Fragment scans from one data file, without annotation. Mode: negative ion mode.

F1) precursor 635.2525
300.0296 100 | 271.0261 68 | 255.0330 23 | 206.0978 5 | 193.0627 8 | 175.0331 4 | 168.0125 3 | 164.0797 12 | 150.0339 13 | 147.0498 7 | 134.0329 7

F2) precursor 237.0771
229.1347 31 | 117.0329 100

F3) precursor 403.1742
318.1341 42 | 297.0616 69 | 271.1203 53 | 243.0505 39 | 242.0719 27 | 226.0430 100 | 217.0612 76 | 211.0472 47 | 176.0854 92 | 150.0303 44 | 131.0418 42

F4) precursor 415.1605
387.2528 18 | 384.8816 16 | 325.2575 19 | 308.2033 16 | 268.0532 32 | 253.0491 17 | 239.0433 38 | 238.2835 31 | 211.1444 20 | 210.0387 16 | 181.0802 31 | 167.0197 100 | 150.0506 25 | 145.0309 24 | 141.1029 24 | 139.9072 15 | 139.1275 18 | 125.0268 25 | 123.0444 55 | 121.0289 15 | 119.0521 39 | 113.0286 15

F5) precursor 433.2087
305.0993 100 | 183.1390 45

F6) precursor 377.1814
300.0414 4 | 199.0405 5 | 185.0234 6 | 163.0397 20 | 161.0599 4 | 159.0474 23 | 151.9892 6 | 145.0298 77 | 138.0243 4 | 133.0721 5 | 131.0466 8 | 119.0507 100 | 117.0351 60

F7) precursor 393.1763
281.8738 23 | 245.0769 24 | 244.8718 34 | 227.0945 25 | 222.9080 24 | 222.7401 26 | 203.0054 23 | 202.0289 35 | 201.1238 33 | 189.0507 25 | 186.0337 25 | 175.0326 34 | 167.0372 23 | 158.9600 27 | 135.0047 34 | 134.0413 100 | 132.0425 31 | 130.0652 25 | 125.9500 24 | 119.0461 86 | 113.0658 29 | 101.0227 35

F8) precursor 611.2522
302.0369 42 | 300.0277 100 | 285.0333 4 | 271.0280 73 | 255.0319 34 | 244.0338 7 | 243.0354 8 | 165.0581 12 | 163.0513 4 | 151.0052 6 | 150.0330 11 | 149.0292 4 | 147.0504 4

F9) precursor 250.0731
147.0456 100

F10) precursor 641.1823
317.0735 7 | 315.0506 10 | 300.0341 11 | 206.0825 17 | 191.0388 7 | 177.0195 5 | 176.0148 5 | 164.0741 26 | 149.0267 12 | 147.0457 13 | 139.0385 5 | 125.0253 100

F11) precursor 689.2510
449.2256 3 | 445.1187 8 | 393.0917 6 | 393.0224 4 | 327.0476 8 | 323.0221 100 | 303.0362 6 | 301.0345 61 | 300.0284 43 | 299.0135 3 | 296.1139 4 | 273.0485 5 | 271.0252 6 | 256.0386 5 | 255.0809 5 | 237.1471 5 | 214.0635 4 | 178.9949 5 | 178.0320 5 | 151.0042 16 | 150.0326 4 | 134.0365 4

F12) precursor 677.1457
300.0280 100 | 271.0258 22 | 255.0296 9 | 243.0339 3

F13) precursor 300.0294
283.2016 37 | 271.0316 73 | 243.0380 66 | 227.0335 86 | 215.0356 53 | 211.0517 31 | 201.0222 34 | 199.0413 79 | 198.0293 32 | 186.0309 19 | 182.0506 100 | 171.0458 41 | 155.0507 30 | 148.0160 59 | 143.0428 42 | 119.0498 62 | 111.0691 33 | 109.0296 27

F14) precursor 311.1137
265.0721 9 | 255.0307 22 | 254.0306 38 | 239.0583 9 | 235.7352 8 | 227.0427 37 | 223.1116 10 | 223.0400 12 | 218.9897 13 | 212.0482 10 | 211.0379 37 | 199.0393 22 | 188.0072 9 | 187.0481 8 | 183.0462 26 | 171.0464 40 | 161.0303 12 | 153.0351 14 | 147.0117 8 | 135.0459 16 | 121.0362 100 | 107.0119 14

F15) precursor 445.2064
284.0338 100 | 269.0467 48 | 268.0301 10 | 259.0649 21 | 255.0320 93 | 241.0879 9 | 239.0318 37 | 227.0348 54 | 215.0373 9 | 211.0441 15 | 200.0503 8 | 199.0430 7 | 173.0576 8 | 164.0120 9 | 163.0100 8 | 161.0888 10 | 151.0008 34 | 149.0251 7 | 145.0299 12 | 135.0392 7 | 125.0233 37 | 107.0148 10

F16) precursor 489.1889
284.0335 39 | 283.0669 15 | 268.0378 97 | 267.0228 6 | 255.0321 100 | 240.0315 5 | 239.0435 21 | 227.0358 50 | 211.0384 14 | 187.1099 3 | 163.0114 3 | 149.0262 4 | 135.0091 10 | 113.0238 4

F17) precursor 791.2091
595.1326 9 | 323.0197 10 | 300.0278 100 | 271.0255 8 | 255.0296 4

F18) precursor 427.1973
411.1019 10 | 404.4959 9 | 256.0638 8 | 255.2275 8 | 255.0460 7 | 208.1178 8 | 205.1313 28 | 205.0849 28 | 190.1084 14 | 189.1312 27 | 163.1151 22 | 153.0917 100 | 138.0648 27 | 137.0559 8 | 135.0837 11 | 131.0709 11 | 126.0212 10 | 125.1073 7 | 115.0476 9 | 112.0467 16

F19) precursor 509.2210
267.1018 9 | 261.1695 11 | 259.0679 6 | 249.0734 23 | 248.0984 8 | 203.0663 4 | 201.1130 31 | 187.0993 100 | 175.0442 12 | 169.0961 17 | 167.1182 13 | 151.0091 12 | 125.0992 59 | 123.0833 17 | 119.0485 13

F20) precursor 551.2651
195.0658 9 | 193.2317 5 | 193.0458 8 | 188.9420 5 | 175.0448 79 | 165.0592 42 | 160.0195 100 | 152.9996 3 | 150.9188 4 | 150.0322 61 | 134.0367 22 | 132.0242 19 | 122.0363 9 | 112.0237 4 | 101.0294 4

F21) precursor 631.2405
298.0488 54 | 283.0259 100 | 255.0305 19 | 175.0399 10 | 160.0169 9

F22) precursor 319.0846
151.0860 6 | 145.0321 32 | 119.0493 100 | 117.0363 45

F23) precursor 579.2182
284.0328 87 | 255.0312 100 | 227.0357 47 | 208.0679 3 | 205.0631 3 | 190.0620 5 | 175.0558 4 | 168.0074 7 | 165.0531 4 | 149.9951 15 | 149.0208 4 | 124.0140 3

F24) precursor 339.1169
265.0863 14 | 239.0815 7 | 234.0684 9 | 145.0308 86 | 119.0500 19 | 117.0354 100

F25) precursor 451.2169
438.0864 14 | 435.7506 16 | 427.8115 29 | 363.1444 21 | 362.6623 35 | 330.7375 14 | 250.2578 16 | 247.1043 14 | 237.1134 14 | 229.1453 25 | 227.1669 15 | 214.0804 15 | 201.1051 15 | 177.0459 19 | 175.0449 21 | 171.1039 20 | 161.0793 20 | 151.0381 17 | 125.0231 91 | 119.0564 100 | 109.0362 15 | 101.0274 17

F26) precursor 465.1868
321.1565 17 | 303.1427 12 | 301.0300 16 | 300.0347 26 | 272.0331 62 | 271.0279 20 | 255.0312 26 | 244.0283 18 | 241.1353 10 | 229.0992 46 | 211.1019 9 | 203.0851 23 | 201.1018 16 | 189.0680 68 | 187.0887 13 | 175.0844 46 | 173.1174 20 | 171.1039 6 | 161.0739 100 | 160.0645 46 | 159.1032 33 | 145.0791 13

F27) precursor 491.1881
315.0097 4 | 313.0294 8 | 298.0116 12 | 287.0224 3 | 283.0669 10 | 270.0160 6 | 268.0390 100 | 267.0760 4 | 255.0329 3 | 243.0432 3 | 239.0377 11 | 211.0437 7 | 135.0796 4

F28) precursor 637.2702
300.0296 100 | 271.0252 54 | 255.0307 22 | 243.0306 6

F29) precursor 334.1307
180.0654 42 | 163.0382 77 | 119.0483 100 | 109.0674 33

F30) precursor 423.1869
373.1140 72 | 343.1520 18 | 334.0417 48 | 280.1162 29 | 229.1623 57 | 199.0750 37 | 187.1009 83 | 182.1408 33 | 155.0875 27 | 149.1075 30 | 135.0504 73 | 129.0247 23 | 125.0970 98 | 125.0296 61 | 113.0346 100 | 101.0221 24

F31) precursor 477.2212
315.0518 5 | 300.0285 100 | 299.0225 23 | 271.0252 65 | 256.0381 9 | 243.0260 19 | 232.0383 16 | 230.0237 10 | 227.0374 14 | 216.0519 5 | 214.0265 4 | 203.0434 5 | 151.0013 11 | 148.0155 3

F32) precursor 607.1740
356.9807 9 | 331.1556 13 | 316.0692 8 | 314.0497 17 | 300.0230 15 | 285.0425 20 | 271.0250 22 | 257.0460 10 | 252.1400 12 | 193.0550 78 | 178.0267 37 | 175.0789 36 | 168.0051 48 | 165.0583 11 | 160.0179 54 | 149.9949 37 | 149.0640 39 | 137.0243 63 | 134.0385 100 | 132.0265 10 | 124.0192 33 | 119.0520 8

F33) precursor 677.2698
300.0280 100 | 271.0258 22 | 255.0296 9 | 243.0339 3

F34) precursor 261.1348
109.5463 100

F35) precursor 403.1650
291.0119 33 | 149.0430 100

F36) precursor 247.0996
117.0325 100

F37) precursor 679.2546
300.0269 100 | 284.0330 15 | 271.0251 32 | 255.0292 21 | 243.0321 3 | 227.0372 3

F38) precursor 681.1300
300.0297 100 | 271.0250 32 | 255.0308 14 | 243.0263 4

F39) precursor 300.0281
271.0276 100 | 255.0348 24 | 243.0299 92 | 242.0230 38 | 229.0148 20 | 227.0262 63 | 226.0266 27 | 215.0344 73 | 214.0199 20 | 213.0240 25 | 211.0399 24 | 203.0405 17 | 201.0198 52 | 199.0408 78 | 198.0343 32 | 197.0337 30 | 187.0469 47 | 173.0294 22 | 171.0474 43 | 148.0142 21 | 145.0308 43 | 143.0521 23

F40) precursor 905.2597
505.0989 16 | 463.0915 3 | 300.0288 100 | 271.0258 6

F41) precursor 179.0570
175.6043 42 | 162.2260 38 | 134.8309 57 | 128.9238 67 | 128.3328 46 | 125.3280 61 | 116.2871 100

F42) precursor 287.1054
248.3068 55 | 229.0316 57 | 213.0678 55 | 185.0802 66 | 135.0445 100 | 124.0685 62 | 116.0613 53

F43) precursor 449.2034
370.2184 5 | 321.1319 4 | 251.1218 4 | 228.0824 3 | 227.1713 3 | 225.1486 5 | 213.9530 6 | 209.1199 100 | 207.1428 27 | 190.1262 4 | 187.0921 5 | 171.1269 8 | 165.1357 17 | 163.1244 10 | 155.1108 4 | 151.0084 15 | 149.0586 6 | 135.0445 31 | 125.1014 5 | 125.0285 3 | 101.0283 4

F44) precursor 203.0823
166.6158 42 | 131.6763 41 | 123.9279 28 | 116.0520 100

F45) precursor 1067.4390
314.0431 4 | 285.0770 100 | 135.0465 4

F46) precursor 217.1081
124.4539 100

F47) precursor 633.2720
507.9383 3 | 324.1551 4 | 323.0330 3 | 300.0285 100 | 299.0259 4 | 284.0351 12 | 271.0256 42 | 255.0308 23 | 243.0301 6 | 227.0302 3 | 226.0409 3 | 219.0729 3 | 193.0521 52 | 178.0323 16 | 175.0399 6 | 163.0417 25 | 160.0177 5 | 149.0639 10 | 145.0188 4 | 134.0380 55 | 119.0500 19

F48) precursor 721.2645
531.2456 12 | 315.0530 16 | 300.0844 23 | 299.1419 10 | 297.0989 10 | 267.0714 34 | 251.0873 12 | 245.0908 88 | 209.0749 10 | 207.1397 9 | 203.0871 100 | 193.0537 14 | 191.0449 12 | 189.1290 9 | 163.0459 12 | 159.0449 13 | 153.1050 9 | 149.0248 9 | 137.1432 20 | 123.0119 13 | 113.0276 35 | 101.0252 18

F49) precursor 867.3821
579.1321 15 | 336.1030 6 | 333.0688 4 | 311.1085 7 | 309.0407 3 | 300.0327 8 | 284.0321 100 | 255.0255 14 | 245.0926 72 | 207.1391 3 | 203.0840 45 | 201.1069 8 | 189.1357 4 | 182.0814 3 | 159.0897 4 | 142.0727 4 | 116.0381 4 | 101.9159 4

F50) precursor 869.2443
579.1321 15 | 336.1030 6 | 333.0688 4 | 311.1085 15 | 309.0407 3 | 300.0327 8 | 284.0321 100 | 255.0255 14 | 245.0926 72 | 207.1391 3 | 203.0840 45 | 201.1069 8 | 189.1357 4 | 182.0814 3 | 159.0897 4 | 142.0727 4 | 116.0381 4 | 101.9159 4

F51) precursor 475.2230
300.0268 17 | 299.0278 19 | 273.1201 15 | 271.0187 48 | 269.0453 100 | 268.0413 56 | 267.0448 13 | 255.0260 9 | 243.0400 18 | 239.0871 20 | 227.0391 10 | 175.0391 18 | 167.0387 12 | 165.0648 12 | 160.0181 37 | 151.0428 26 | 137.0274 25 | 135.0444 24 | 134.0414 10 | 132.0160 15 | 125.0722 15 | 119.0528 23

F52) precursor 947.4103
638.1286 47 | 609.1483 5 | 314.0398 3 | 299.0219 100 | 283.0309 3 | 271.0265 5

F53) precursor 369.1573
281.1101 5 | 222.1285 9 | 222.0564 11 | 208.0556 3 | 172.0845 6 | 165.1087 100 | 145.0283 74 | 135.0140 12 | 121.0626 3 | 119.0527 47 | 117.0328 40 | 111.0167 6

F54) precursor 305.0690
145.0353 47 | 119.0349 85 | 117.0368 100

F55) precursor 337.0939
281.0955 4 | 263.0664 5 | 245.0669 3 | 235.0766 5 | 195.0829 4 | 145.0310 94 | 133.0681 7 | 119.0540 43 | 117.0364 100 | 111.0143 3

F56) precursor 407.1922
397.6844 51 | 366.7560 31 | 237.1047 38 | 227.1255 35 | 227.0493 44 | 219.7594 100 | 209.1140 51 | 207.2058 28 | 201.1483 24 | 187.1151 41 | 183.1442 77 | 172.1048 41 | 138.0701 35

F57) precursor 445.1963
300.0282 28 | 299.0135 4 | 271.0261 100 | 255.0311 47 | 243.0291 28 | 228.0351 3 | 226.0236 4 | 221.8709 4 | 215.0535 10 | 197.0148 5

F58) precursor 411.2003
261.0990 40 | 231.1420 33 | 202.1345 25 | 187.1115 42 | 178.0312 27 | 176.0913 31 | 175.0417 41 | 171.0827 91 | 161.0965 32 | 160.0161 100 | 153.0946 21 | 151.0862 29 | 137.0922 59 | 134.0402 56 | 132.0233 35 | 101.0275 49

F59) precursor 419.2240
364.9775 62 | 351.2706 28 | 345.8580 23 | 241.0542 30 | 240.0525 43 | 229.1573 100 | 201.0984 41 | 196.0538 42 | 178.0493 38 | 175.0442 43 | 171.1031 32 | 150.0482 54 | 147.0433 23

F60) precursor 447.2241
299.0202 12 | 287.2245 100 | 241.0608 17 | 221.1984 19 | 201.0369 13 | 199.0791 15 | 197.1928 46 | 151.0111 18 | 124.0833 16

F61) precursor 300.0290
271.0292 100 | 255.0292 37 | 243.0279 94 | 242.0203 26 | 229.0190 30 | 227.0381 72 | 226.0248 28 | 215.0389 80 | 211.0386 27 | 201.0219 64 | 199.0460 68 | 198.0334 49 | 187.0383 36 | 183.0537 31 | 182.0343 26 | 171.0454 43 | 169.0427 32 | 159.0397 21 | 151.0074 22 | 148.0164 28 | 145.0309 36 | 143.0493 32

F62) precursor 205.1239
189.0923 100 | 159.1286 92

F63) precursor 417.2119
407.9733 48 | 302.7791 39 | 299.0134 50 | 293.0563 92 | 257.1763 45 | 252.0508 39 | 251.8835 40 | 245.2478 44 | 227.1419 43 | 209.1308 55 | 206.9477 42 | 204.8640 49 | 200.0538 100 | 178.0269 40 | 176.0506 58 | 175.0348 50 | 153.1378 38 | 151.0428 41 | 151.0042 70 | 123.0160 46 | 122.0416 50 | 108.0223 39
